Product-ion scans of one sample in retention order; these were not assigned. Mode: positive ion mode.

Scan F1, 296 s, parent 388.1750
112.1124 27
124.0517 25
138.0659 46
181.0836 46
182.0959 32
183.0620 85
196.1020 25
198.0808 29
255.1149 58
255.1287 48
256.1246 100
257.0613 36
285.1062 28
303.1143 32
306.1609 26
306.1706 57
331.1699 26
343.2674 34

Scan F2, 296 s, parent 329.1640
114.0910 63
132.1002 39
150.0905 26
173.0788 26
181.0807 85
183.0580 64
183.0703 100
184.0694 41
197.1145 87
197.1269 40
229.0646 43
232.1114 47
232.1254 27
247.1096 38
247.1444 87
248.1255 27
248.1640 56
255.1098 30

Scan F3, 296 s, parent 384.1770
95.0445 16
123.0428 31
139.0719 20
149.0232 16
155.0705 68
183.0610 30
183.0708 50
184.0756 15
195.0663 24
197.1161 16
213.1098 100
223.0967 26
227.1291 22
253.1060 81
253.1418 58
253.1805 19
267.1658 23
271.1581 65

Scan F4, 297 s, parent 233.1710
69.0451 80
70.0529 3
83.0860 5
134.0948 9
135.0979 2
143.0851 2
145.1047 3
151.1239 100
152.1272 6
175.0516 3

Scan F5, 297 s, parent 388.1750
102.0586 24
123.0445 38
139.0761 23
176.0349 28
181.0860 37
183.0684 23
184.0683 25
185.0690 24
197.0857 23
205.0971 37
214.0974 32
255.1248 100
256.1222 80
256.1350 40
290.1204 37
306.1722 39
306.2036 35
347.1552 25

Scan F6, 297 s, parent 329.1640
114.0881 26
114.0944 48
120.0669 19
128.0628 13
139.0735 16
170.0621 14
181.0865 14
183.0614 43
183.0741 35
196.0836 14
197.0818 22
197.1187 100
213.1146 21
228.1670 16
247.1432 18
247.1550 17
268.1394 16
312.2074 14

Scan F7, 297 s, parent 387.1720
95.0465 3
121.0650 2
123.0432 17
125.0216 4
137.0573 3
138.0691 6
139.0747 4
177.0943 2
181.0853 20
183.0621 26
183.0753 5
195.1001 14
197.0780 9
198.0861 2
255.1216 100
256.1212 3
256.1345 3
327.1746 2

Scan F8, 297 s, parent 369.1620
112.1101 10
112.1173 12
114.0957 9
123.0839 13
151.0733 10
164.0790 12
167.0676 8
179.0667 10
183.0627 11
193.1103 10
198.1138 8
205.0573 8
237.1110 100
281.2064 8
295.1980 10
311.1472 11
311.1842 66
351.2230 8

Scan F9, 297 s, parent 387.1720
123.0378 5
123.0449 12
138.0668 6
139.0743 4
165.0493 4
179.1116 3
181.0784 7
181.0881 13
183.0640 29
195.0999 12
197.0742 5
197.0868 4
197.1208 4
255.1207 100
255.1475 4
255.1611 3
256.1250 7
327.1771 5

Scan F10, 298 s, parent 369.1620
123.0802 28
124.0835 28
135.0755 22
137.1394 26
179.1044 23
181.0843 44
183.0650 28
193.0937 35
207.1397 22
212.1074 23
237.1090 100
237.1191 27
240.1781 25
287.1370 43
297.1165 23
309.1691 28
311.1821 85
312.1904 26

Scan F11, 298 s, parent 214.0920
143.0742 5
145.1011 3
157.0912 16
158.0966 22
159.1006 3
185.0824 5
185.0938 4
186.0921 100
187.0948 11

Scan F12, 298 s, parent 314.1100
89.0400 5
91.0546 7
93.0713 4
103.0539 2
117.0343 26
118.0391 2
121.0661 47
122.0685 3
145.0294 100
146.0328 11
146.0412 3
177.0554 81
178.0599 7
254.2109 13

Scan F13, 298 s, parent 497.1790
220.1133 2
349.1841 100
350.1882 12

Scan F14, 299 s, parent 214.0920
92.0486 7
112.9996 4
115.0578 3
130.0713 6
131.0740 5
143.0704 4
144.0810 3
156.0998 5
157.0854 14
157.0958 18
158.0930 9
158.1019 11
168.0791 6
185.0865 6
186.0913 100
187.0949 10
187.1038 3
214.0899 4

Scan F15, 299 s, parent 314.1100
89.0416 4
91.0584 3
93.0725 6
103.0559 3
117.0340 16
121.0652 43
122.0712 3
145.0290 100
146.0335 5
149.0571 3
177.0552 74
178.0577 4
178.0661 3
254.2125 12

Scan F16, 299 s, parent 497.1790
349.1836 100
350.1875 9

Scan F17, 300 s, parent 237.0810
69.0723 15
79.0536 14
81.0680 13
91.0531 18
97.0665 14
105.0699 15
123.0817 14
124.0122 19
131.0847 16
136.9746 14
137.0993 18
138.0235 17
138.0984 14
146.1264 13
154.9803 100
175.1203 28
179.1170 15
219.1191 28

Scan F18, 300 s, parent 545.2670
100.1095 52
101.0658 69
115.0793 84
131.0421 69
133.0863 78
135.0462 49
177.1152 57
187.8949 51
209.1424 59
233.1282 50
245.0961 82
253.1426 51
268.1539 60
271.0972 61
364.2397 50
384.1924 54
415.2072 100
487.1518 91

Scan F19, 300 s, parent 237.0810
67.0533 13
69.0660 10
105.0252 10
119.0810 16
120.0799 11
120.9993 10
125.0499 13
133.1011 15
135.1212 10
136.9728 13
138.0287 10
141.0803 10
154.9809 100
155.9854 16
175.1164 17
176.1374 10
177.1336 12
180.1127 12

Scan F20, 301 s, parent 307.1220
95.0479 19
109.1023 20
111.0859 15
112.1090 16
112.1150 35
119.0829 15
119.0907 32
123.0829 28
131.0873 18
136.0867 15
159.1187 28
161.0956 18
225.0831 41
226.0828 14
226.1817 18
249.1225 100
250.1197 17
262.1846 21

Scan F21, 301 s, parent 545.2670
89.0604 57
107.0816 31
123.0834 59
133.0857 33
164.1087 100
188.0516 55
211.1032 26
357.1367 29
391.0876 41
408.8194 30
449.7382 34
457.2906 26
478.1490 25
484.2669 33
487.2099 36
527.3000 27
528.1707 29
529.2009 30

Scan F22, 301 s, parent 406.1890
96.0832 10
112.1158 32
133.1076 17
200.1210 12
205.0942 26
209.0848 11
235.0932 10
249.0742 11
307.1571 14
319.1883 31
347.1865 14
348.2527 48
349.1288 12
349.1653 39
365.1946 100
366.1937 15
388.2520 12
389.2005 16

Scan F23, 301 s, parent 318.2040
96.0833 17
97.0639 7
113.0030 6
122.1034 14
123.0792 14
141.0927 6
161.1321 6
177.1494 12
178.1591 32
189.0904 6
219.1542 6
236.1657 10
236.1770 5
260.2011 34
261.1117 100
261.2082 14
262.1835 9
300.2350 8

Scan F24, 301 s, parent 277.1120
83.0509 10
114.0907 13
117.0260 10
127.0544 100
127.0608 53
128.0622 12
133.9137 11
135.0800 11
140.1135 10
149.1140 11
152.1457 16
174.1418 11
201.0495 17
219.0991 13
228.0923 11
237.1636 12
260.1987 13
260.2077 33

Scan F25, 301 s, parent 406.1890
112.1114 20
205.0858 16
219.1089 9
263.1274 34
278.1384 12
283.7197 21
306.1870 9
307.1539 12
319.1819 16
319.1954 26
324.1782 10
347.1831 11
348.2584 17
349.1576 10
365.1621 17
365.1963 100
388.2707 18
389.1990 11

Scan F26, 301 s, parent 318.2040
96.0821 9
105.0712 3
122.1022 3
125.0547 4
133.0621 4
143.0555 3
160.1210 7
178.1562 8
188.1142 3
219.1539 4
228.1067 4
231.0089 4
236.1359 4
236.1636 5
260.2032 18
261.1141 100
262.1722 4
277.1429 5

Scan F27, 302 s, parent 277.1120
91.0542 12
97.0674 6
114.0945 12
123.0918 10
127.0572 100
128.0634 10
132.0874 10
133.0683 12
135.0809 11
148.1152 6
152.1154 6
160.1203 6
162.0967 9
173.0979 6
196.1373 11
201.0445 10
231.1389 6
260.1955 11

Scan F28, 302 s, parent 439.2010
97.0658 24
112.1097 79
113.1175 25
258.1827 23
263.1221 24
267.1232 23
295.1519 44
325.1591 21
351.1518 34
351.1745 35
351.1929 21
351.2152 100
351.2340 25
381.1922 42
393.2260 29
397.2181 27
421.1861 35
421.2197 29

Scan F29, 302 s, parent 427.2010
111.0511 15
112.1121 18
114.0902 18
128.0760 17
149.0251 24
179.1051 12
181.0784 20
183.0631 16
207.0640 19
207.0757 14
213.1489 13
237.1127 12
255.1356 13
267.1394 13
277.1579 24
295.1526 100
344.1678 12
409.1937 24

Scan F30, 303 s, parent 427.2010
123.0401 22
123.0486 36
149.0223 22
181.0813 18
183.0576 15
183.0661 19
195.1091 13
207.0648 44
237.1113 42
295.1441 48
295.1554 100
296.1609 20
309.1673 49
367.2165 22
369.1919 16
387.2200 14
410.2098 15
427.1948 39

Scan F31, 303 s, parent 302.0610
107.0773 13
120.0782 12
121.0893 13
121.1076 10
122.1018 44
123.0813 100
123.0928 13
149.0286 12
163.1143 32
164.1061 62
176.9660 15
197.1394 10
226.1466 11
226.1600 52
226.1746 23
227.1628 17
261.1090 15
266.1941 10

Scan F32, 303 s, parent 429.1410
92.0639 3
123.0422 2
149.0238 85
150.0268 8
157.1043 3
165.0527 2
169.0878 3
181.0832 3
205.0984 38
207.0663 100
208.0717 8
218.0779 3
255.1329 3
279.1327 3
297.1292 6
369.2427 2
411.2364 2
412.2178 3

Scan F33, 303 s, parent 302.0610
95.0882 14
121.0947 28
123.0847 100
124.0850 15
132.0556 12
149.0220 16
163.1126 17
164.1020 18
164.1123 18
176.9622 14
176.9720 11
200.0681 16
207.0651 16
226.1596 41
261.1090 9
261.1197 17
284.1398 10
284.2068 13

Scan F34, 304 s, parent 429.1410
101.0621 5
112.1098 4
149.0235 95
150.0296 5
167.0365 4
183.0629 4
183.0754 4
195.1072 4
205.1013 57
207.0642 100
207.0765 20
208.0713 6
222.0942 4
249.1464 6
269.1860 5
283.2568 4
297.1628 5
330.2400 4

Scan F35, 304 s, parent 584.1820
149.0236 9
204.9800 15
207.0631 10
207.0715 9
235.0405 11
264.0654 46
265.1028 16
265.1176 14
266.1171 10
281.0376 15
302.0883 100
302.1038 25
351.2312 9
443.1361 20
453.2531 10
548.1757 11
567.3397 9
575.3807 11

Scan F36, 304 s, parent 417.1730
112.1230 26
123.0770 27
139.0773 30
149.0242 81
149.0333 85
150.0262 23
204.9812 38
207.0647 100
207.0850 25
208.0735 67
229.0502 31
258.9922 22
325.0926 22
336.0917 23
361.0231 36
390.2696 23
400.2818 28
417.1718 35

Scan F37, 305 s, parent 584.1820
149.0279 63
165.0590 53
211.1113 43
249.1638 66
264.0644 66
302.0867 100
309.2141 33
325.1654 34
371.2507 31
385.2142 41
407.1913 36
422.7210 35
426.3210 32
428.1770 38
443.1433 56
476.2736 39
548.3455 39
567.2992 39

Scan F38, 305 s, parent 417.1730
111.0845 19
149.0225 44
149.0296 54
150.0284 23
154.9659 15
157.0626 21
168.0384 25
176.1091 20
187.0340 14
204.9853 29
207.0645 100
207.0774 17
208.0708 63
263.0272 19
317.0430 19
335.1664 15
361.0267 19
381.2542 19

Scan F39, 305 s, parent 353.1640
100.1111 25
112.1114 36
123.0413 100
125.1030 25
135.0797 25
137.0960 39
181.0764 26
191.1294 25
195.1106 27
207.0636 28
221.1169 30
236.1328 44
237.1154 34
271.1767 24
295.1575 28
296.1476 38
335.1528 23
335.1989 33

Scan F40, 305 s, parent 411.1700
112.1111 71
120.0386 31
157.0519 27
207.0664 38
215.0887 32
215.1004 73
216.1269 25
223.0924 83
237.0794 100
253.1369 29
253.1569 88
265.1229 31
281.1088 35
309.2081 71
348.2475 34
351.1748 33
353.1635 79
394.2734 42

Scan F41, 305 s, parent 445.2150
110.1053 18
123.0420 16
139.0733 18
153.0860 18
181.0860 35
183.0597 24
183.0682 15
195.0968 19
195.1081 22
197.0779 28
198.1599 21
237.1477 32
253.1365 22
255.1230 32
313.1611 100
313.1969 19
385.2585 23
428.2672 22

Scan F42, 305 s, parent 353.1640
95.0902 24
109.0771 24
123.0430 100
137.0654 19
153.0568 24
181.0872 39
208.1049 20
223.0975 25
251.1630 54
255.0863 19
279.1201 24
291.1355 21
291.1928 25
295.1479 50
295.1659 19
296.1491 66
335.1458 24
353.1620 94

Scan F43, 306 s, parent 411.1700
112.1105 40
112.1183 77
137.0630 24
205.1299 23
215.0930 23
223.0911 46
237.0763 67
253.1395 30
254.1262 28
265.1102 28
309.2072 30
323.1511 23
330.1746 34
351.1501 29
351.1927 34
353.1613 100
357.2149 27
393.1881 23

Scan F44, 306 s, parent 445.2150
138.0744 11
181.0804 19
181.0905 22
183.0619 19
195.0997 23
197.0806 36
197.1211 50
198.1488 11
237.1472 30
253.1436 17
255.1224 40
255.1546 12
313.1629 100
313.1942 23
327.1790 14
371.2541 13
390.2267 13
409.2399 11

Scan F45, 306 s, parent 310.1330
79.0571 49
95.0537 53
105.0685 27
112.1142 75
121.1009 33
123.0800 99
123.0866 56
138.1003 34
147.0398 68
149.0231 46
179.1021 26
229.1357 28
234.1135 27
237.1157 49
252.1054 31
252.1325 30
253.1423 100
292.2244 27

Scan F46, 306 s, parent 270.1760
54.0384 15
71.0857 33
74.0252 77
83.0845 27
85.0352 23
97.1084 15
99.0782 22
107.0886 31
114.0950 51
115.1119 54
123.0794 20
126.1403 18
129.0659 15
139.0123 20
142.0581 20
156.1028 100
156.1138 23
188.1184 22

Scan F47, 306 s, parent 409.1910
112.1118 15
141.0997 12
149.0235 13
191.1108 11
193.0835 18
205.0853 10
207.0651 14
251.1288 61
255.0976 12
289.1820 38
307.1906 100
347.1854 13
347.2184 12
349.1685 14
351.1527 9
351.1793 59
391.2057 26
391.2266 18

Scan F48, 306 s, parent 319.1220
95.0871 8
97.0652 11
123.0815 8
135.0810 6
138.0927 7
149.0310 9
163.0766 9
191.0732 10
193.0073 7
220.1390 12
236.9978 11
237.1754 6
261.1107 100
262.1157 15
278.1422 8
301.1409 14
302.1461 7
319.1248 9

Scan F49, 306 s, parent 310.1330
112.1137 100
123.0806 83
123.0880 32
131.0864 7
147.0399 12
149.0287 11
164.2105 9
181.0852 7
181.1254 11
229.0983 18
252.1314 10
253.1360 7
253.1518 10
264.2495 8
265.1780 8
269.1820 9
292.2294 7
293.1715 11

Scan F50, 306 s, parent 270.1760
74.0234 29
74.0303 15
83.0854 82
99.0835 27
100.1169 19
107.0903 32
109.1109 24
114.0881 25
114.0971 58
115.1127 53
119.0915 19
121.1026 15
125.0638 15
127.0837 22
154.0833 24
156.0979 100
156.1073 73
157.1079 18

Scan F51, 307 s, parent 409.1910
112.1112 12
136.0982 11
147.0842 12
183.0708 16
193.0768 11
193.0838 20
239.1046 15
251.1287 63
252.1393 26
277.1441 17
307.1900 100
321.1695 23
321.1909 15
349.1606 16
351.1706 30
351.1849 28
352.1841 18
392.2700 16

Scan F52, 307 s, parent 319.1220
91.0562 11
123.0804 13
137.0759 8
145.1020 8
149.0197 16
153.0695 7
164.1087 8
180.1072 8
191.0677 31
191.0764 13
193.0085 8
220.1329 9
237.0060 8
237.1787 11
261.1100 100
262.1147 14
278.1494 7
301.1379 26

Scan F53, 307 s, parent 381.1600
112.1115 3
121.0292 4
149.0238 100
150.0299 6
181.0906 2
189.0553 11
193.0830 5
193.0947 3
207.0658 21
207.0869 3
209.0847 5
275.1696 3
277.1310 2
293.1428 4
293.1756 5
321.1669 3
323.1528 3
363.1683 3

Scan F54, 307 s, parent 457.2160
112.1140 33
123.0395 18
181.0856 29
183.0645 19
195.0987 14
195.1083 14
197.0776 17
207.0927 14
209.0776 16
253.1404 23
255.1165 34
267.1198 18
313.1670 67
325.1625 100
351.2170 19
369.2267 53
381.1935 13
439.2330 19

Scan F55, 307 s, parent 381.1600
99.0089 6
111.0430 3
111.0508 3
112.1139 4
121.0297 4
123.0402 3
149.0235 100
150.0266 3
189.0568 13
193.0863 9
207.0656 26
209.0790 5
237.1131 3
267.1185 5
290.2151 6
293.1710 7
323.1469 3
363.1805 5

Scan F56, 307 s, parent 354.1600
123.0414 15
149.0256 6
149.0354 5
163.1138 7
167.0361 11
176.1192 5
181.0757 7
181.0884 14
197.0451 5
209.0863 6
265.1732 5
272.1275 7
278.1269 5
278.1387 15
281.1333 8
296.1492 100
297.1508 6
297.1643 9

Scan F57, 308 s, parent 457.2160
112.1106 40
139.0753 22
149.0253 29
164.1076 19
181.0898 21
183.0600 18
195.0966 40
207.0701 21
209.0814 48
253.1407 35
255.1204 46
265.1457 28
311.1819 22
313.1628 39
325.1599 100
325.1754 93
326.1673 22
369.2304 71

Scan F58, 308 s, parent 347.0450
121.0251 3
127.0153 4
139.0485 4
149.0235 100
165.0346 6
171.0037 10
171.0130 5
185.0652 5
207.0670 43
208.0697 9
221.1297 10
229.0488 24
247.1109 4
264.1037 4
265.1111 5
265.1261 3
270.1704 3
283.1173 3

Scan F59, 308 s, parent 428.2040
149.0203 37
149.0295 35
179.1023 25
181.0907 43
183.0596 40
183.0674 43
210.1488 100
237.1049 35
253.1470 34
255.1236 41
256.1250 42
266.2160 59
284.2168 41
296.1678 33
297.1333 26
387.1894 41
387.2035 25
401.3368 34

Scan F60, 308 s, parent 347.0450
121.0920 4
149.0237 100
153.1288 4
165.0345 5
171.0058 30
207.0653 38
207.0751 14
214.0466 3
221.1317 15
229.0448 19
229.0607 6
245.0545 3
247.1058 3
265.1042 5
265.1167 8
265.1379 5
289.1915 5
307.1618 6

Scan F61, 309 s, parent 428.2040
149.1024 39
182.0869 57
183.0629 100
195.0971 46
195.1392 61
210.1484 99
210.1577 98
255.1216 52
266.2067 38
296.1528 56
297.1815 39
370.2304 56
371.2064 73
387.1950 38
387.2075 42

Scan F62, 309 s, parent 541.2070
114.0935 17
131.1317 3
210.1511 6
223.0986 3
228.1777 3
300.2657 7
347.1657 4
383.2141 5
393.2104 100
394.2090 4
394.2247 10
394.3088 4
397.3133 3
397.3326 5
411.2873 4
459.2495 4
523.3740 4
523.3918 3

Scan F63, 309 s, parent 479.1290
112.1137 6
149.0229 31
179.0329 8
189.0542 5
207.0672 32
208.0748 9
215.0543 9
247.0565 15
255.0833 12
265.1106 100
273.0987 10
305.1010 48
306.1032 8
403.0978 16
421.1106 65
422.1083 13
433.1918 5
461.2241 6

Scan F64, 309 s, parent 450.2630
112.1097 87
149.0253 100
207.0648 74
209.0821 53
323.1515 55
363.2072 94
432.2767 54
433.1899 81
433.2186 58
433.2635 55
450.2568 97

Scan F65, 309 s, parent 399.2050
112.1137 13
149.0221 56
149.0309 25
167.0354 20
197.1134 34
204.9794 14
207.0693 73
208.1428 10
251.1340 10
253.1470 21
255.1560 100
265.1046 15
293.2313 11
311.1455 12
311.1806 17
311.2200 64
312.2182 17
381.2227 11

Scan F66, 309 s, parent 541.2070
114.0962 10
164.0821 8
242.1445 10
265.1487 17
284.2338 10
345.1772 8
353.1666 9
358.2752 9
393.2135 100
393.2787 13
394.2299 14
395.2079 9
499.3659 8
505.2597 14
523.3808 13
523.3987 10
524.3067 10
524.3922 12

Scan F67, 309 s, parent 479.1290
149.0245 39
169.0476 7
189.0542 7
207.0661 39
247.0580 25
247.0764 5
255.0881 24
265.1092 100
273.0967 18
305.0956 48
305.1092 42
306.1048 8
375.1118 11
376.1156 8
403.0971 17
421.1094 48
421.1299 8
422.1184 10

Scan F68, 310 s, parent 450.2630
120.0193 69
121.0640 44
123.0817 55
149.0271 78
207.0638 55
209.0812 59
225.0767 67
249.1112 60
303.1524 81
307.2258 75
340.2411 40
355.1275 40
391.1813 48
393.1963 100
409.1780 60
410.1637 46
415.2177 64
433.2674 74

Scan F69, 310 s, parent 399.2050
149.0246 100
167.0344 20
181.0885 28
183.0669 11
197.0842 17
197.1139 31
207.0663 49
225.1108 19
255.1609 83
265.1053 12
269.1437 17
293.2103 13
311.1826 16
311.2217 35
318.1747 13
325.1593 14
381.2164 13
399.2032 29

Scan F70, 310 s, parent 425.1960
89.0594 45
112.1111 51
112.1200 53
114.0946 65
123.0439 54
181.0856 39
293.1340 65
295.1538 52
337.1665 59
337.2115 48
351.1581 72
365.1993 52
367.1715 50
367.1824 45
367.2112 100
367.2250 39
407.2198 49
408.2721 44

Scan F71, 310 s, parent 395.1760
193.0832 39
193.0941 14
207.0684 17
209.0863 14
223.0944 23
251.1259 87
251.1396 27
265.1065 15
289.1779 22
293.1829 14
307.1479 18
307.1880 100
329.2078 14
333.2017 13
335.1530 13
337.1622 17
377.1775 16
377.1997 25

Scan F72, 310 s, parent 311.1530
107.0862 27
121.0760 20
121.1006 27
122.0223 34
123.0418 25
139.0775 34
140.0776 25
155.9829 29
162.0942 21
170.1303 27
181.0856 28
193.0890 20
215.0063 21
219.1105 27
237.1550 28
253.1387 100
253.1538 20
294.1428 24

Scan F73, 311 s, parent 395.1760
112.1136 32
169.0494 19
179.0500 10
193.0861 20
197.0832 12
209.0805 20
223.0969 36
249.1091 23
251.1286 100
252.1251 13
265.1083 26
281.1353 14
289.1823 40
307.1817 49
307.1959 54
333.1969 16
335.1873 23
377.1968 56

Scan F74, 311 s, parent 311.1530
112.1155 29
113.0614 42
121.1061 30
123.0477 43
140.0795 37
181.0829 51
189.0080 68
194.1509 29
194.1591 29
212.1634 41
225.0899 34
228.1036 42
253.1362 78
253.1473 100
254.1517 33
265.1162 28
294.2570 29
311.1505 54

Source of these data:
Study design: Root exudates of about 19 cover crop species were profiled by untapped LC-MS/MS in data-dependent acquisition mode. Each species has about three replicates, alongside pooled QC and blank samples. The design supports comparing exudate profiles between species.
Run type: blank
Project: CoverCrop RootExudates LCMS/MS DDA
MassIVE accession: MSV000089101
